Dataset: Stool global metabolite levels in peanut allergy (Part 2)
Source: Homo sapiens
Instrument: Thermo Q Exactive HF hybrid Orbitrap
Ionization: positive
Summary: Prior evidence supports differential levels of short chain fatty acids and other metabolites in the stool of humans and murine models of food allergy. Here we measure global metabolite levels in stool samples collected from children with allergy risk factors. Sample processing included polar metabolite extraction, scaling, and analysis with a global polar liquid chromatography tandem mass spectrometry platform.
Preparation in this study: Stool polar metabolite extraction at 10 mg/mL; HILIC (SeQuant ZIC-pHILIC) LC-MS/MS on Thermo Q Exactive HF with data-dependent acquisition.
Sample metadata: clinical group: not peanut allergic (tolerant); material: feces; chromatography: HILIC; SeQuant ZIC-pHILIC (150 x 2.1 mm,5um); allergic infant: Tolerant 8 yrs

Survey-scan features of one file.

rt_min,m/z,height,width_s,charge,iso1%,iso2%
0.18,171.1494,7.8e5,71,1,4,-
0.18,168.1235,1.9e5,10,-,-,-
0.18,139.0183,1.8e5,6,-,-,-
0.18,128.0712,1.6e5,31,-,-,-
0.18,151.0970,1.5e5,10,-,-,-
0.21,123.0558,2.3e5,20,-,-,-
0.24,100.0763,7.8e5,23,-,-,-
0.50,86.0972,1.9e5,10,-,-,-
0.85,86.0971,1.5e5,20,-,-,-
1.27,89.1080,1.8e5,144,-,-,-
1.50,146.9805,6.5e5,151,-,-,-
2.03,180.1597,1.5e5,105,1,6,-
2.06,135.1018,7.2e5,131,1,3,-
2.06,163.1331,3.9e5,151,1,4,-
2.06,152.1284,3.1e5,82,-,-,-
2.19,338.3413,1.7e5,83,-,-,-
2.19,81.0535,1.6e5,98,-,-,-
2.45,168.9462,6.3e5,139,-,-,-
2.45,139.0181,5.1e5,149,-,-,-
2.56,234.0774,5.4e5,16,1,3,3
2.63,171.1130,6.1e5,151,-,-,-
2.80,111.0446,2.8e5,24,-,-,-
2.85,316.2850,8.2e5,12,1,7,-
2.85,174.1281,4.4e5,14,-,-,-
2.88,173.0812,6.5e5,27,1,6,-
2.88,299.2585,6.2e5,17,1,9,-
2.88,551.3610,4.6e5,15,1,26,-
2.88,318.3002,2.3e5,15,1,16,-
2.90,259.1908,6.2e5,9,1,8,-
2.90,99.0447,6.0e5,23,-,-,-
2.90,393.2859,4.1e5,18,1,15,-
2.90,305.2102,1.9e5,11,-,-,-
2.90,283.2632,1.4e5,13,-,-,-
2.90,318.1903,1.4e5,15,-,-,-
2.93,549.3449,5.0e5,19,1,38,-
2.93,314.2695,2.1e5,13,1,15,-
2.96,315.2538,5.5e5,15,1,15,-
2.96,272.2010,2.4e5,14,-,-,-
2.96,517.2464,1.5e5,15,1,31,-
2.96,331.2660,1.3e5,15,-,-,-
2.98,149.0238,5.0e5,12,-,-,-
2.98,298.2452,1.8e5,11,-,-,-
2.98,498.3771,1.6e5,17,1,27,-
3.01,334.2945,4.2e5,17,1,17,-
3.01,236.1127,1.8e5,14,-,-,-
3.01,267.1237,1.5e5,16,-,-,-
3.01,328.2496,1.3e5,19,-,-,-
3.03,232.1700,8.2e5,12,1,15,-
3.03,317.2691,4.7e5,14,1,16,-
3.03,334.2964,2.8e5,17,1,25,-
3.03,256.1704,1.7e5,14,-,-,-
3.05,288.1059,2.9e5,14,-,-,-
3.05,243.6847,2.5e5,17,-,-,-
3.05,388.1850,2.2e5,17,-,-,-
3.05,498.3827,1.9e5,21,1,22,-
3.05,281.2487,1.5e5,18,-,-,-
3.05,236.1136,1.5e5,14,-,-,-
3.05,105.0705,1.3e5,19,-,-,-
3.08,406.2964,5.6e5,9,1,24,-
3.08,206.0673,3.0e5,9,-,-,-
3.08,230.1754,2.9e5,12,-,-,-
3.08,223.1696,2.6e5,34,-,-,-
3.08,116.0534,2.4e5,10,-,-,-
3.08,551.3629,2.2e5,7,-,-,-
3.08,221.1539,2.1e5,27,-,-,-
3.08,277.2168,1.9e5,29,-,-,-
3.08,256.1691,1.7e5,12,-,-,-
3.08,542.4091,1.6e5,15,-,-,-
3.10,760.4604,7.5e5,23,1,36,-
3.10,593.3338,6.0e5,19,-,-,-
3.10,406.2944,5.8e5,16,1,24,-
3.10,527.6594,5.0e5,8,3,74,-
3.10,804.9895,3.7e5,23,-,-,-
3.10,498.3076,3.5e5,31,-,-,-
3.10,557.0154,3.4e5,22,3,81,-
3.10,316.2125,3.4e5,14,-,-,-
3.10,467.3039,3.3e5,6,2,46,-
3.10,507.3710,2.5e5,22,1,39,-
3.10,571.6912,2.4e5,22,3,102,-
3.10,848.5134,2.3e5,23,2,76,-
3.10,264.1598,2.2e5,12,-,-,-
3.10,509.3852,2.1e5,15,-,-,-
3.10,496.3669,2.0e5,12,-,-,-
3.10,378.2399,1.4e5,12,-,-,-
3.10,435.3111,1.4e5,25,-,-,-
3.10,540.3878,1.4e5,25,-,-,-
3.10,469.3334,1.3e5,12,-,-,-
3.13,445.2864,5.9e5,8,2,30,-
3.13,512.9847,5.2e5,19,3,86,-
3.13,782.4740,4.9e5,30,2,91,-
3.13,498.3126,4.0e5,20,-,-,-
3.13,305.2112,3.5e5,15,-,-,-
3.13,301.1626,3.1e5,16,-,-,-
3.13,826.4993,3.1e5,25,-,-,-
3.13,513.3178,3.1e5,22,3,76,-
3.13,525.3788,2.8e5,22,1,31,-
3.13,335.2220,2.7e5,7,-,-,-
3.13,203.1215,2.6e5,10,-,-,-
3.13,188.1285,2.5e5,8,-,-,-
3.13,872.5439,2.5e5,19,-,-,-
3.13,483.9718,2.4e5,13,-,-,-
3.13,444.3304,2.4e5,9,1,32,-
3.13,470.3507,2.1e5,13,-,-,-
3.13,601.0426,2.1e5,11,-,-,-
3.13,505.3537,2.0e5,24,1,38,-
3.13,468.9569,2.0e5,24,-,-,-
3.13,243.1277,2.0e5,14,-,-,-
3.13,870.5258,1.9e5,22,-,-,-
3.13,468.3349,1.8e5,16,-,-,-
3.13,377.7343,1.8e5,18,-,-,-
3.13,491.3714,1.7e5,17,-,-,-
3.13,542.4034,1.6e5,16,1,49,-
3.13,503.3349,1.4e5,19,-,-,-
3.13,487.3411,1.4e5,30,1,45,-
3.13,149.0965,1.3e5,23,-,-,-
3.16,421.2585,6.7e5,20,2,32,-
3.16,199.1808,6.5e5,13,-,-,-
3.16,422.2436,6.0e5,14,1,26,-
3.16,542.3344,5.0e5,26,3,88,-
3.16,443.2709,4.3e5,16,2,47,-
3.16,467.3001,3.2e5,16,2,47,-
3.16,591.3163,2.7e5,31,-,-,-
3.16,586.3620,2.5e5,20,3,62,-
3.16,824.4848,2.5e5,22,1,49,-
3.16,420.2279,2.2e5,16,-,-,-
3.16,445.7884,2.2e5,23,-,-,-
3.16,489.3598,2.0e5,27,-,-,-
3.16,487.2970,1.7e5,14,2,54,-
3.16,358.2688,1.5e5,16,-,-,-
3.16,373.2757,1.4e5,11,-,-,-
3.16,358.2378,1.3e5,13,-,-,-
3.16,267.1952,1.3e5,28,-,-,-
3.19,421.2605,7.3e5,14,2,30,-
3.19,187.1266,6.4e5,13,-,-,-
3.19,518.3212,5.3e5,5,-,-,-
3.19,542.3390,4.9e5,16,-,-,-
3.19,760.9638,4.8e5,28,2,55,-
3.19,828.5162,4.3e5,23,1,37,-
3.19,804.4879,4.1e5,17,1,60,-
3.19,443.2749,4.0e5,16,2,50,-
3.19,229.1373,3.7e5,12,-,-,-
3.19,465.2838,3.7e5,25,2,33,-
3.19,514.3767,3.5e5,15,1,22,-
3.19,571.6835,3.1e5,17,3,79,-
3.19,507.3664,2.5e5,19,1,26,-
3.19,421.7596,2.3e5,25,-,-,-
3.19,525.3819,2.1e5,15,1,41,-
3.19,512.3571,1.9e5,24,-,-,-
3.19,241.1798,1.7e5,43,-,-,-
3.19,540.3928,1.6e5,25,-,-,-
3.19,651.9011,1.5e5,22,-,-,-
3.19,470.3455,1.5e5,21,-,-,-
3.19,337.2373,1.5e5,20,-,-,-
3.19,499.3654,1.4e5,16,-,-,-
3.19,487.3456,1.4e5,15,1,44,-
3.19,511.3293,1.4e5,18,-,-,-
3.19,224.1857,1.3e5,12,-,-,-
3.19,120.0810,1.3e5,36,-,-,-
3.19,453.3218,1.3e5,15,-,-,-
3.22,784.4899,8.5e5,20,1,38,12
3.22,738.4482,8.3e5,25,2,80,-
3.22,736.4335,7.2e5,19,1,36,-
3.22,445.2890,6.0e5,21,2,29,-
3.22,377.2337,6.0e5,23,-,-,-
3.22,401.7643,5.3e5,21,2,32,-
3.22,527.6643,5.3e5,23,3,92,-
3.22,335.2228,4.6e5,11,-,-,-
3.22,673.4101,4.0e5,20,2,42,-
3.22,780.4590,3.8e5,18,1,51,-
3.22,344.2538,3.7e5,13,-,-,-
3.22,498.6416,3.4e5,17,-,-,-
3.22,827.0017,3.2e5,17,-,-,-
3.22,444.3330,2.9e5,25,-,-,-
3.22,246.1695,2.7e5,13,-,-,-
3.22,483.6370,2.7e5,13,3,108,-
3.22,276.1238,2.6e5,10,-,-,-
3.22,206.0847,2.5e5,11,-,-,-
3.22,195.1382,2.0e5,25,-,-,-
3.22,178.0358,1.9e5,11,-,-,-
3.22,471.3482,1.9e5,22,-,-,-
3.22,420.2302,1.9e5,13,-,-,-
3.22,442.3154,1.8e5,31,-,-,-
3.22,358.1858,1.7e5,15,-,-,-
3.22,241.1803,1.7e5,9,-,-,-
3.22,543.0026,1.6e5,20,3,61,-
3.22,260.1861,1.5e5,13,-,-,-
3.22,496.3617,1.5e5,25,-,-,-
3.22,516.3929,1.3e5,13,-,-,-
3.22,527.3940,1.3e5,22,-,-,-
3.25,692.4075,7.9e5,19,1,32,-
3.25,379.7494,7.8e5,14,2,28,-
3.25,377.2321,7.6e5,16,-,-,-
3.25,194.1178,7.0e5,15,-,-,-
3.25,234.1160,5.8e5,16,-,-,-
3.25,557.0099,4.5e5,26,3,68,-
3.25,629.3838,4.1e5,24,1,31,-
3.25,355.2200,2.9e5,13,2,25,-
3.25,337.2112,2.9e5,11,-,-,-
3.25,246.1706,2.7e5,11,-,-,-
3.25,601.3706,2.3e5,15,-,-,-
3.25,353.1886,2.2e5,11,-,-,-
3.25,479.3384,2.2e5,19,-,-,-
3.25,213.1488,2.0e5,15,-,-,-
3.25,496.8034,1.9e5,19,-,-,-
3.25,523.3665,1.8e5,25,-,-,-
3.25,143.1070,1.8e5,43,-,-,-
3.25,348.7224,1.7e5,14,-,-,-
3.25,409.2948,1.7e5,27,-,-,-
3.25,489.3611,1.7e5,10,-,-,-
3.25,868.5102,1.6e5,23,-,-,-
3.25,468.3310,1.6e5,22,-,-,-
3.25,333.2636,1.5e5,20,-,-,-
3.28,210.1127,4.3e5,20,-,-,-
3.28,321.2169,3.1e5,11,-,-,-
3.28,607.3714,2.8e5,28,-,-,-
3.28,523.3616,2.3e5,28,-,-,-
3.28,242.1387,2.3e5,13,-,-,-
3.28,349.2765,2.2e5,18,-,-,-
3.28,380.1700,2.2e5,11,-,-,-
3.28,479.3356,1.9e5,23,-,-,-
3.28,276.1223,1.4e5,13,-,-,-
3.28,230.1391,1.4e5,13,-,-,-
3.28,781.4618,1.3e5,22,-,-,-
3.31,314.1591,8.5e5,14,1,15,-
3.31,518.3151,8.4e5,10,2,49,-
3.31,562.8426,8.2e5,19,2,34,-
3.31,496.3067,7.2e5,16,2,40,-
3.31,422.3109,6.7e5,16,1,27,-
3.31,399.2474,4.9e5,8,2,52,-
3.31,497.3473,3.6e5,21,-,-,-
3.31,605.3545,3.4e5,16,-,-,-
3.31,514.3718,3.3e5,25,-,-,-
3.31,175.0901,3.2e5,14,-,-,-
3.31,619.3442,2.6e5,14,-,-,-
3.31,319.2010,2.1e5,12,-,-,-
3.31,442.3177,2.0e5,21,-,-,-
3.31,827.5065,1.7e5,22,-,-,-
3.31,373.2722,1.6e5,19,-,-,-
3.31,539.3575,1.6e5,22,-,-,-
3.31,381.1745,1.6e5,38,-,-,-
3.31,484.3641,1.6e5,20,-,-,-
3.35,399.2291,7.0e5,12,1,28,-
3.35,357.2785,5.4e5,14,1,36,-
3.35,496.3012,4.7e5,18,2,62,-
3.35,518.8165,4.5e5,18,2,36,-
3.35,738.9517,4.5e5,10,-,-,-
3.35,452.2773,2.5e5,14,-,-,-
3.35,468.3706,1.9e5,14,-,-,-
3.35,328.2335,1.8e5,10,-,-,-
3.35,469.2936,1.6e5,23,-,-,-
3.38,303.1702,6.1e5,16,1,18,-
3.38,397.2106,5.3e5,14,1,34,-
3.38,474.2895,4.8e5,14,2,51,-
3.38,214.1438,3.9e5,14,-,-,-
3.38,330.2373,2.9e5,12,-,-,-
3.38,146.1178,2.8e5,12,-,-,-
3.38,314.2182,2.7e5,8,-,-,-
3.38,223.1442,2.3e5,8,-,-,-
3.38,468.3665,2.1e5,16,-,-,-
3.38,184.1335,1.9e5,8,-,-,-
3.38,243.1704,1.7e5,10,-,-,-
3.38,273.1805,1.6e5,18,-,-,-
3.38,516.3883,1.3e5,26,-,-,-
3.41,472.2760,8.0e5,12,-,-,-
3.41,613.3941,6.9e5,8,-,-,-
3.41,179.0640,5.2e5,10,-,-,-
3.41,411.3285,5.0e5,18,-,-,-
3.41,182.1177,5.0e5,12,-,-,-
3.41,428.2489,3.4e5,10,-,-,-
3.41,591.3222,3.3e5,18,1,36,-
3.41,329.1834,2.3e5,10,-,-,-
3.41,563.3503,2.2e5,17,-,-,-
3.41,350.2066,2.2e5,14,-,-,-
3.41,277.1568,2.1e5,12,-,-,-
3.41,253.1543,2.1e5,14,-,-,-
3.41,193.1437,2.0e5,10,-,-,-
3.41,629.8887,2.0e5,23,-,-,-
3.41,427.3061,2.0e5,23,-,-,-
3.41,595.6144,1.8e5,14,-,-,-
3.41,486.3412,1.7e5,16,-,-,-
3.41,364.2232,1.7e5,8,-,-,-
3.41,120.0813,1.6e5,31,-,-,-
3.41,335.1599,1.6e5,18,-,-,-
3.41,314.2162,1.5e5,12,-,-,-
3.41,467.3365,1.5e5,8,-,-,-
3.41,497.3065,1.4e5,21,-,-,-
3.41,495.3311,1.4e5,32,-,-,-
3.41,617.3316,1.4e5,12,-,-,-
3.41,349.2115,1.3e5,16,-,-,-
3.41,375.2880,1.3e5,10,-,-,-
3.41,239.1752,1.3e5,14,-,-,-
3.45,594.3353,6.8e5,12,-,-,-
3.45,246.1886,3.0e5,19,-,-,-
3.45,164.0742,2.6e5,8,-,-,-
3.45,257.1744,2.3e5,14,-,-,-
3.45,122.0967,2.1e5,10,-,-,-
3.45,332.1958,1.7e5,12,-,-,-
3.45,210.1703,1.7e5,8,-,-,-
3.45,140.1072,1.6e5,8,-,-,-
3.45,320.2426,1.5e5,20,-,-,-
3.45,471.3313,1.5e5,10,-,-,-
3.48,222.1126,8.0e5,14,1,11,-
3.48,339.1909,7.8e5,12,1,17,-
3.48,157.1339,7.7e5,8,-,-,-
3.48,228.1233,7.2e5,8,-,-,-
3.48,346.2575,6.8e5,12,1,21,-
3.48,316.2241,5.3e5,10,-,-,-
3.48,201.1599,5.1e5,12,-,-,-
3.48,156.1387,4.6e5,12,-,-,-
3.48,279.1708,4.3e5,10,-,-,-
3.48,203.1394,4.1e5,8,-,-,-
3.48,159.1132,2.3e5,12,-,-,-
3.48,135.1020,2.1e5,23,-,-,-
3.48,327.2021,1.7e5,12,-,-,-
3.48,293.1490,1.6e5,17,-,-,-
3.48,451.3030,1.5e5,28,-,-,-
3.48,274.1075,1.5e5,14,-,-,-
3.48,416.2987,1.4e5,16,-,-,-
3.51,346.2594,8.7e5,16,1,17,-
3.51,611.3471,6.8e5,10,1,37,-
3.51,263.1410,5.8e5,6,-,-,-
3.51,316.2221,4.8e5,12,-,-,-
3.51,329.2318,3.3e5,12,-,-,-
3.51,443.2996,3.3e5,12,-,-,-
3.51,311.2210,3.1e5,16,-,-,-
3.51,239.1643,2.8e5,38,-,-,-
3.51,304.1547,2.7e5,8,-,-,-
3.51,305.2316,2.4e5,8,-,-,-
3.51,275.1391,2.3e5,15,-,-,-
3.51,283.1750,2.2e5,8,-,-,-
3.51,293.2102,2.2e5,17,-,-,-
3.51,338.2077,1.8e5,14,-,-,-
3.51,460.3251,1.7e5,16,-,-,-
3.51,290.1955,1.6e5,14,-,-,-
3.51,366.2006,1.5e5,22,-,-,-
3.51,166.0502,1.5e5,14,-,-,-
3.51,458.3095,1.5e5,10,-,-,-
3.51,318.1807,1.4e5,15,-,-,-
3.51,237.1485,1.4e5,14,-,-,-
3.51,285.1797,1.4e5,61,-,-,-
3.51,95.0498,1.3e5,50,-,-,-
3.51,292.1656,1.3e5,25,-,-,-
3.51,293.1859,1.3e5,17,-,-,-
3.54,319.1662,8.2e5,10,-,-,-
3.54,239.1491,5.9e5,8,-,-,-
3.54,362.2522,4.9e5,12,1,20,-
3.54,362.2551,4.7e5,10,1,20,-
3.54,209.1288,4.2e5,10,-,-,-
3.54,332.2189,3.4e5,10,-,-,-
3.54,613.3615,3.3e5,12,-,-,-
3.54,227.1280,3.2e5,10,-,-,-
3.54,311.2230,3.1e5,10,-,-,-
3.54,292.2109,2.9e5,10,-,-,-
3.54,336.1925,2.8e5,13,-,-,-
3.54,244.1545,2.8e5,10,-,-,-
3.54,327.2160,2.5e5,19,-,-,-
3.54,266.1380,2.3e5,13,-,-,-
3.54,348.2761,2.2e5,10,-,-,-
3.54,255.1591,2.2e5,10,-,-,-
3.54,293.2127,2.2e5,18,-,-,-
3.54,337.1777,2.0e5,11,-,-,-
3.54,347.2444,1.9e5,10,-,-,-
3.54,225.1598,1.9e5,10,-,-,-
3.54,296.1968,1.8e5,18,-,-,-
3.54,324.1917,1.7e5,10,-,-,-
3.54,331.2493,1.7e5,10,-,-,-
3.54,331.2470,1.7e5,16,-,-,-
3.54,325.2014,1.7e5,21,-,-,-
3.54,337.1742,1.7e5,26,-,-,-
3.54,278.1492,1.5e5,20,-,-,-
3.54,258.1330,1.5e5,27,-,-,-
3.54,645.3499,1.5e5,14,-,-,-
3.54,344.2451,1.4e5,10,-,-,-
3.54,282.1810,1.4e5,13,-,-,-
3.54,275.1852,1.4e5,19,-,-,-
3.54,267.1709,1.4e5,11,-,-,-
3.54,399.2746,1.4e5,10,-,-,-
3.54,342.2020,1.4e5,10,-,-,-
3.54,328.2227,1.3e5,20,-,-,-
3.54,288.1799,1.3e5,21,-,-,-
3.58,609.3298,6.2e5,11,1,23,-
3.58,309.1798,4.9e5,11,-,-,-
3.58,607.3166,4.4e5,10,1,28,-
3.58,332.2174,3.6e5,11,-,-,-
3.58,258.1698,3.0e5,13,-,-,-
3.58,253.1546,2.5e5,36,-,-,-
3.58,259.1656,2.5e5,17,-,-,-
3.58,610.3305,2.5e5,8,-,-,-
3.58,327.2178,2.5e5,10,-,-,-
3.58,264.1335,2.4e5,20,-,-,-
3.58,416.2152,2.1e5,17,-,-,-
3.58,470.2641,2.0e5,14,-,-,-
3.58,425.2898,2.0e5,32,-,-,-
3.58,318.2292,1.7e5,11,-,-,-
3.58,359.2270,1.6e5,22,-,-,-
3.58,305.1489,1.6e5,33,-,-,-
3.58,627.3415,1.5e5,15,-,-,-
3.61,211.1333,6.9e5,29,-,-,-
3.61,229.1440,6.7e5,27,1,11,-
3.61,307.1660,5.5e5,8,-,-,-
